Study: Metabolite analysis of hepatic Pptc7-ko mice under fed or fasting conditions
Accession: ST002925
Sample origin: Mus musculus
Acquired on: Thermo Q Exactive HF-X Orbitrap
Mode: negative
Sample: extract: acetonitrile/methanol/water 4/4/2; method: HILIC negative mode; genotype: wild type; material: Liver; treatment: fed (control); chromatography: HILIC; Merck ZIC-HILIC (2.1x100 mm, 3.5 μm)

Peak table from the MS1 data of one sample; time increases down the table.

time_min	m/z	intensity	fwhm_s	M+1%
0.96	339.0901	8.9e5	4	-
0.96	276.9426	7.7e5	55	-
0.96	417.0676	6.2e5	4	-
0.96	287.9941	6.2e5	38	-
0.97	233.0120	1.3e6	4	-
0.97	308.0112	1.2e6	3	-
0.97	213.0432	1.1e6	4	-
0.97	96.9590	3.3e6	7	-
0.97	308.1899	2.0e6	3	14
0.99	262.0026	8.0e5	4	-
1.00	247.1335	6.0e5	13	-
1.01	217.0171	4.3e6	4	8
1.01	116.9334	4.2e6	11	-
1.01	257.1754	8.6e5	9	-
1.02	177.0396	3.9e6	4	7
1.02	283.1184	2.3e6	4	16
1.02	531.2997	1.5e6	6	33
1.02	455.1378	1.4e6	6	26
1.02	268.0308	1.4e6	12	-
1.02	473.3269	1.1e6	7	-
1.02	471.3112	7.8e5	5	-
1.02	343.1395	6.9e5	6	-
1.03	135.0442	4.6e6	13	9
1.03	242.1758	4.2e6	15	15
1.03	243.1023	3.4e6	10	19
1.03	356.1534	1.9e6	7	-
1.03	114.0186	1.7e6	5	-
1.03	185.1176	8.0e5	10	-
1.03	228.1600	7.7e5	8	-
1.03	232.9613	7.6e5	5	-
1.03	489.3217	7.0e5	9	-
1.03	492.2423	6.2e5	14	-
1.03	236.1322	6.1e5	5	-
1.03	157.8711	5.9e5	19	-
1.04	149.0598	2.1e6	10	13
1.04	137.0347	1.4e6	5	-
1.04	129.0296	1.2e6	4	-
1.04	145.0497	6.6e5	15	-
1.04	151.0504	6.2e5	7	-
1.05	323.0592	6.3e5	4	-
1.06	244.0282	3.6e6	6	10
1.06	511.2557	8.4e5	9	-
1.06	211.0718	6.5e5	5	-
1.06	354.9892	6.2e5	4	-
1.07	244.8968	4.1e6	4	-
1.07	87.0077	1.8e6	13	-
1.07	233.0120	1.7e6	4	-
1.07	356.1031	1.2e6	5	-
1.08	251.0154	1.1e6	6	-
1.08	189.0332	8.8e5	10	-
1.08	352.1221	7.7e5	8	-
1.09	510.2527	3.0e6	10	-
1.09	329.0302	2.2e6	17	-
1.09	494.2581	1.6e6	10	34
1.09	773.5336	1.6e6	4	55
1.09	155.8732	1.0e6	21	-
1.09	515.3037	8.2e5	3	-
1.09	243.0441	8.0e5	10	-
1.09	163.0392	6.3e5	10	-
1.10	745.5026	2.8e6	5	45
1.10	204.9806	2.7e6	5	-
1.10	80.9641	8.1e5	6	-
1.10	349.2016	7.6e5	13	-
1.10	313.1289	6.4e5	8	-
1.11	153.9807	3.6e6	5	-
1.12	304.0784	4.9e6	7	-
1.12	134.8641	1.1e6	14	-
1.12	206.9592	6.8e5	28	-
1.13	205.0347	3.4e6	35	13
1.13	301.1038	2.9e6	8	16
1.13	277.0593	1.3e6	6	-
1.13	186.1128	1.2e6	10	-
1.13	599.3199	1.1e6	15	-
1.14	147.9456	2.4e6	32	-
1.14	171.0113	7.3e5	8	-
1.15	261.0072	7.1e5	6	-
1.16	242.0859	1.1e6	8	-
1.16	201.1126	1.1e6	8	-
1.16	474.8534	1.6e6	57	-
1.16	166.0501	9.9e5	10	-
1.16	284.0553	7.9e5	4	-
1.16	396.8760	7.8e5	43	-
1.16	209.0449	6.6e5	26	-
1.17	248.0785	4.6e6	8	13
1.17	131.0703	3.4e6	28	7
1.17	308.0998	3.3e6	7	11
1.17	164.0378	3.1e6	12	-
1.17	132.8669	1.9e6	15	-
1.17	414.8868	1.8e6	51	24
1.17	336.9094	1.8e6	57	-
1.17	254.9062	1.5e6	57	-
1.17	68.0131	1.4e6	52	-
1.17	315.9267	1.3e6	52	-
1.17	396.9305	1.3e6	57	-
1.17	149.9438	1.3e6	27	-
1.17	71.0127	1.2e6	30	-
1.17	311.0744	9.1e5	9	-
1.17	140.9073	8.7e5	10	-
1.17	154.8754	7.3e5	10	-
1.17	534.8200	7.1e5	27	32
